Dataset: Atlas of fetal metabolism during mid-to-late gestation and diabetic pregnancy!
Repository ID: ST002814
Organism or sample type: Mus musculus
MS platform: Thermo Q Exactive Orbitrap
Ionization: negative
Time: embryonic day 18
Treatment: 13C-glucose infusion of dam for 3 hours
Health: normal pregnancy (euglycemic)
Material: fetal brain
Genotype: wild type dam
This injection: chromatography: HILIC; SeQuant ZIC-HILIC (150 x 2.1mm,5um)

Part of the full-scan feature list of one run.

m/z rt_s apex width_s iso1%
178.901 844 1.6e4 313 -
152.969 848 1.2e4 255 -
320.891 851 1.1e4 289 -
377.139 851 1.1e4 63 -
164.033 851 1.0e4 286 -
158.923 855 1.6e5 28 -
124.005 855 4.2e4 125 -
358.835 855 3.2e4 49 -
106.039 855 2.3e4 32 -
380.817 855 1.9e4 35 -
182.941 855 1.3e4 32 -
229.888 855 1.1e4 32 -
402.799 855 9.6e3 25 -
340.837 858 1.2e5 25 -
362.820 858 4.3e4 25 -
178.913 858 3.6e4 25 -
384.801 858 1.7e4 25 -
320.860 858 1.4e4 21 -
208.933 858 1.4e4 136 -
438.814 858 1.2e4 25 -
551.925 858 1.2e4 21 -
148.060 858 1.1e4 320 -
360.824 858 1.1e4 25 -
438.801 858 1.0e4 53 -
235.952 862 3.0e4 99 -
297.151 862 1.5e4 457 -
186.902 862 1.3e4 21 -
182.936 865 7.1e4 57 -
194.938 865 1.7e4 282 -
256.889 879 1.2e4 248 -
200.001 883 9.7e3 327 -
182.930 886 3.7e4 109 -
398.822 890 7.6e4 28 -
209.891 890 2.5e4 35 -
198.907 890 1.6e4 21 -
258.890 890 1.3e4 282 -
420.791 890 9.3e3 18 -
268.069 894 3.5e4 272 -
184.951 894 1.8e4 84 -
420.804 894 1.5e4 28 -
190.917 894 1.0e4 245 -
182.979 897 2.6e4 32 -
290.015 897 1.7e4 262 -
106.039 897 1.6e4 21 -
242.912 897 1.0e4 276 -
109.039 897 1.0e4 113 -
206.045 904 9.2e4 309 -
174.916 904 1.1e4 293 -
140.964 908 1.3e5 300 -
74.992 908 6.8e4 337 -
176.940 908 3.8e4 289 -
214.932 908 1.6e4 256 -
356.865 908 9.9e3 185 -
158.974 911 2.5e4 293 -
132.982 911 2.4e4 265 -
184.988 911 2.2e4 190 -
172.915 911 1.4e4 272 -
75.993 911 1.1e4 306 -
166.076 915 1.1e4 327 -
407.899 918 1.7e4 221 -
156.938 922 1.3e4 255 -
330.911 922 1.2e4 272 -
76.990 925 1.2e4 430 -
134.959 929 3.8e4 323 -
142.961 929 1.9e4 296 -
188.953 929 1.8e4 265 -
83.992 929 1.0e4 316 -
182.954 932 5.5e4 139 -
238.947 932 1.6e4 269 -
184.951 936 1.9e4 74 -
169.085 936 1.4e4 227 -
416.831 936 1.1e4 224 -
165.941 943 1.1e4 282 -
316.880 943 1.1e4 192 -
145.085 943 9.8e3 112 -
406.900 946 7.9e4 214 -
184.930 946 2.3e4 88 -
414.842 946 2.0e4 189 -
183.028 946 1.9e4 49 -
330.920 946 1.8e4 154 -
250.035 950 7.5e4 313 -
282.904 950 1.2e4 276 -
430.870 950 1.1e4 182 -
209.089 950 1.1e4 286 -
305.992 953 1.6e4 272 -
150.936 953 1.0e4 234 -
266.009 953 9.7e3 244 -
332.894 957 3.4e4 202 -
392.861 957 2.4e4 188 -
134.971 957 2.3e4 340 -
79.955 957 1.3e4 323 -
370.890 957 1.1e4 118 -
328.885 957 1.1e4 157 -
272.915 960 1.3e4 161 -
156.947 964 1.2e4 269 -
328.923 968 1.6e5 213 -
212.948 968 1.9e4 178 -
148.960 971 2.7e4 262 -
172.975 971 2.0e4 265 -
234.924 971 1.4e4 259 -
350.892 975 1.0e4 175 -
94.982 975 9.3e3 35 -
94.969 978 1.4e4 120 -
288.068 978 1.2e4 202 -
182.929 981 3.2e4 76 -
330.857 988 9.4e3 108 -
240.021 988 9.4e3 185 -
184.951 992 1.9e4 132 -
276.924 992 1.3e4 167 -
232.935 992 1.2e4 227 -
314.884 995 7.6e4 203 -
154.958 995 4.7e4 216 -
329.922 995 2.5e4 196 -
251.945 995 2.5e4 181 -
372.874 995 2.0e4 192 -
215.045 995 1.6e4 303 -
232.948 999 1.5e4 153 -
312.908 999 1.4e4 157 -
292.914 999 1.4e4 136 -
182.987 1003 6.6e4 28 -
166.029 1003 1.1e4 309 -
172.968 1006 2.0e5 216 -
254.917 1006 1.4e5 220 -
156.941 1006 1.3e5 300 -
152.982 1006 2.6e4 171 -
336.866 1006 2.5e4 198 -
141.964 1006 1.8e4 286 -
270.891 1006 1.1e4 192 -
182.955 1009 5.2e4 38 -
154.970 1009 2.6e4 150 -
234.931 1009 1.6e4 251 -
173.968 1009 1.2e4 203 -
388.851 1009 1.1e4 181 -
290.926 1009 9.4e3 147 -
250.946 1013 2.2e5 206 -
183.027 1013 2.6e4 21 -
280.904 1013 2.3e4 279 -
447.993 1013 1.1e4 185 -
256.914 1013 1.1e4 199 -
252.942 1016 2.4e4 192 -
315.883 1016 1.5e4 184 -
255.917 1019 1.7e4 202 -
198.948 1019 1.3e4 157 -
174.972 1019 9.8e3 213 -
210.924 1019 9.6e3 115 -
160.023 1019 9.4e3 303 -
184.988 1023 2.0e4 34 -
156.906 1026 2.6e4 48 -
299.862 1030 1.3e4 20 -
168.959 1033 2.6e4 195 -
394.857 1033 1.1e4 164 -
123.945 1037 3.0e4 34 -
182.996 1037 2.1e4 125 -
182.987 1040 6.1e4 28 -
176.934 1040 1.5e4 333 -
296.880 1040 1.3e4 139 -
354.876 1044 5.3e4 202 -
254.929 1044 1.6e4 149 -
238.889 1044 1.2e4 41 -
194.950 1047 1.1e5 195 -
294.910 1047 4.3e4 174 -
272.017 1047 2.5e4 296 -
304.918 1047 1.1e4 202 -
138.981 1047 1.1e4 174 -
180.956 1050 1.2e5 286 14
189.957 1050 1.8e4 293 -
376.858 1054 3.7e4 149 -
276.900 1054 2.0e4 191 -
192.974 1054 1.6e4 195 -
194.963 1054 1.6e4 103 -
224.946 1054 1.5e4 227 -
247.929 1054 1.5e4 76 -
442.828 1054 9.5e3 31 -
222.913 1057 1.1e5 244 -
258.946 1057 1.7e4 62 -
316.043 1057 1.3e4 279 -
346.875 1057 1.2e4 58 -
184.936 1057 1.1e4 28 -
332.871 1057 1.0e4 31 -
234.943 1061 5.1e4 69 -
227.914 1061 1.0e4 45 -
290.027 1064 4.7e4 289 -
342.870 1064 2.2e4 48 -
288.893 1064 1.9e4 220 -
247.910 1064 1.6e4 34 -
344.850 1064 1.2e4 69 -
294.922 1064 9.7e3 75 -
143.914 1068 3.4e4 20 -
306.895 1068 2.4e4 79 -
206.935 1068 2.1e4 72 -
286.921 1068 1.6e4 45 -
300.902 1068 1.5e4 114 -
355.998 1068 1.1e4 62 -
246.928 1071 1.2e5 62 -
204.911 1071 9.3e4 82 -
300.915 1071 3.5e4 45 -
316.891 1071 2.4e4 41 -
260.922 1071 1.7e4 69 -
460.839 1071 1.7e4 51 -
72.968 1071 1.7e4 303 -
298.938 1071 1.4e4 34 -
234.955 1071 1.1e4 41 -
312.900 1074 6.5e4 48 -
312.009 1074 6.4e4 62 -
328.877 1074 6.0e4 44 -
182.955 1074 5.9e4 48 -
224.914 1074 4.6e4 65 -
262.906 1074 4.5e4 55 -
377.980 1074 4.2e4 48 -
448.834 1074 2.5e4 31 -
288.885 1074 2.4e4 45 -
335.880 1074 2.3e4 14 -
426.852 1074 2.3e4 34 -
184.951 1074 2.1e4 179 -
417.973 1074 2.1e4 31 -
248.926 1074 2.1e4 48 -
184.952 1074 1.8e4 20 -
454.837 1074 1.7e4 24 -
382.863 1074 1.5e4 38 -
182.997 1074 1.5e4 48 -
229.949 1074 1.1e4 55 -
532.816 1074 1.1e4 14 -
266.927 1078 1.1e5 58 -
394.848 1078 5.7e4 24 -
352.892 1078 4.5e4 44 -
264.907 1078 3.8e4 44 -
370.870 1078 3.7e4 23 -
182.896 1078 3.1e4 68 -
378.871 1078 2.8e4 31 -
330.878 1078 2.4e4 37 -
183.028 1078 2.1e4 34 -
318.886 1078 1.7e4 20 -
258.907 1078 1.7e4 20 -
300.892 1078 1.6e4 17 -
113.034 1078 9.6e3 316 -
372.891 1081 8.6e4 31 -
303.900 1081 7.0e4 24 -
332.899 1081 6.1e4 27 -
291.893 1081 5.7e4 20 -
250.919 1081 5.1e4 23 -
306.920 1081 4.9e4 30 -
418.863 1081 4.7e4 23 -
311.889 1081 4.3e4 24 -
434.840 1081 3.4e4 24 -
283.904 1081 3.3e4 20 -
500.810 1081 3.1e4 17 -
239.928 1081 2.4e4 20 -
338.882 1081 2.3e4 17 -
524.827 1081 2.3e4 17 -
371.867 1081 2.2e4 14 -
436.842 1081 2.2e4 27 -
589.908 1081 2.0e4 20 -
374.870 1081 1.9e4 17 -
304.899 1081 1.9e4 20 -
483.943 1081 1.7e4 27 -
292.909 1081 1.6e4 20 -
238.911 1081 1.6e4 14 -
406.878 1081 1.4e4 20 -
458.855 1081 9.3e3 14 -
356.882 1085 8.3e4 24 -
336.886 1085 7.1e4 21 -
344.875 1085 7.0e4 21 -
462.846 1085 6.6e4 24 -
495.831 1085 6.4e4 27 -
364.870 1085 6.4e4 27 -
438.862 1085 6.2e4 21 -
389.867 1085 5.5e4 27 -
397.857 1085 5.1e4 27 -
366.882 1085 4.8e4 38 -
442.849 1085 4.6e4 34 -
450.838 1085 4.5e4 34 -
333.896 1085 4.5e4 31 -
478.854 1085 4.3e4 24 -
373.882 1085 4.1e4 20 -
523.815 1085 3.7e4 24 -
556.801 1085 3.4e4 31 -
470.834 1085 3.2e4 31 -
313.900 1085 2.5e4 24 -
384.873 1085 2.5e4 20 -
432.855 1085 2.3e4 30 -
320.901 1085 2.0e4 17 -
412.883 1085 2.0e4 13 -
416.861 1085 2.0e4 17 -
210.079 1085 1.8e4 20 -
564.786 1085 1.6e4 14 -
566.801 1085 1.4e4 17 -
409.864 1088 6.8e4 20 -
515.827 1088 6.3e4 20 -
538.817 1088 5.9e4 24 -
505.830 1088 5.1e4 27 -
548.812 1088 5.0e4 24 -
399.867 1088 4.5e4 20 -
386.878 1088 4.4e4 27 -
417.852 1088 4.2e4 24 -
503.820 1088 4.2e4 27 -
568.809 1088 3.8e4 20 -
452.849 1088 3.6e4 31 -
441.860 1088 3.4e4 31 40
485.835 1088 3.3e4 17 -
472.847 1088 2.8e4 27 -
439.859 1088 2.7e4 20 -
576.797 1088 2.6e4 27 -
376.863 1088 2.3e4 14 -
727.752 1088 2.1e4 21 -
396.859 1088 1.9e4 14 -
800.723 1088 1.9e4 21 -
100.994 1091 9.2e4 24 -
419.864 1091 5.2e4 31 -
560.312 1091 3.7e4 24 73
644.780 1091 3.1e4 27 -
621.790 1091 2.9e4 21 -
664.776 1091 2.7e4 13 -
715.748 1091 2.7e4 27 -
611.794 1091 2.4e4 24 -
697.763 1091 2.4e4 17 -
346.886 1091 2.2e4 27 -
788.731 1091 1.9e4 17 -
449.841 1091 1.7e4 24 -
632.787 1095 1.7e5 24 16
100.973 1095 1.4e5 28 -
908.700 1095 1.1e5 24 -
401.367 1095 9.0e4 31 -
844.716 1095 8.1e4 24 -
877.700 1095 7.8e4 24 -
601.799 1095 7.1e4 27 -
760.745 1095 6.8e4 24 -
696.771 1095 6.1e4 24 -
122.960 1095 4.5e4 20 -
558.813 1095 4.3e4 27 -
643.792 1095 3.9e4 24 -
100.977 1095 3.3e4 34 -
817.391 1095 3.3e4 17 -
655.283 1095 3.0e4 17 73
780.755 1095 2.9e4 14 -
825.221 1095 2.8e4 14 -
591.798 1095 2.7e4 27 -
101.979 1095 2.7e4 37 -
682.764 1095 2.4e4 21 -
767.738 1095 2.4e4 17 -
864.708 1095 2.3e4 24 -
91.637 1095 2.2e4 17 -
685.769 1098 2.1e5 24 20
546.821 1098 1.9e5 31 -
771.738 1098 1.8e5 20 -
738.751 1098 1.6e5 20 22
484.847 1098 1.4e5 31 -
654.782 1098 1.3e5 24 16
791.734 1098 1.3e5 20 -
802.734 1098 1.0e5 24 -
122.980 1098 9.7e4 28 -
526.824 1098 9.5e4 24 -
122.950 1098 9.1e4 28 -
348.385 1098 8.8e4 27 56
732.087 1098 8.3e4 14 -
368.381 1098 8.3e4 31 64
378.883 1098 8.2e4 38 -
683.434 1098 7.5e4 20 -
789.398 1098 6.4e4 17 -
767.409 1098 6.4e4 17 -
897.698 1098 6.0e4 24 -
754.077 1098 6.0e4 20 -
983.665 1098 5.7e4 17 -
749.755 1098 5.7e4 24 -
838.052 1098 5.6e4 14 -
613.294 1098 5.0e4 24 114
666.276 1098 5.0e4 21 64
866.709 1098 4.9e4 24 -
188.965 1098 4.8e4 24 -
813.727 1098 4.7e4 24 -
860.041 1098 4.5e4 14 -
873.371 1098 4.5e4 14 -
652.785 1098 4.4e4 27 -
855.719 1098 4.4e4 17 -
950.681 1098 4.2e4 17 -
772.239 1098 3.9e4 17 -
633.290 1098 3.4e4 17 77
686.271 1098 3.3e4 17 125
739.253 1098 3.2e4 20 115
105.934 1098 3.1e4 27 -
683.767 1098 3.1e4 14 -
295.403 1098 3.0e4 27 -
84.989 1098 3.0e4 34 -
99.041 1098 2.7e4 28 -
972.672 1098 2.7e4 17 -
243.979 1098 2.6e4 351 -
970.673 1098 2.6e4 24 -
789.732 1098 2.4e4 17 -
122.974 1098 2.1e4 21 -
166.064 1098 1.9e4 531 -
79.863 1098 1.7e4 14 -
716.783 1098 1.7e4 20 -
100.000 1101 1.5e5 34 -
200.955 1101 1.5e5 72 -
134.983 1101 1.4e5 37 -
314.898 1101 9.2e4 31 -
453.847 1101 8.7e4 27 -
237.930 1101 8.0e4 28 -
707.764 1101 7.1e4 24 -
147.961 1101 5.0e4 24 -
719.257 1101 5.0e4 24 82
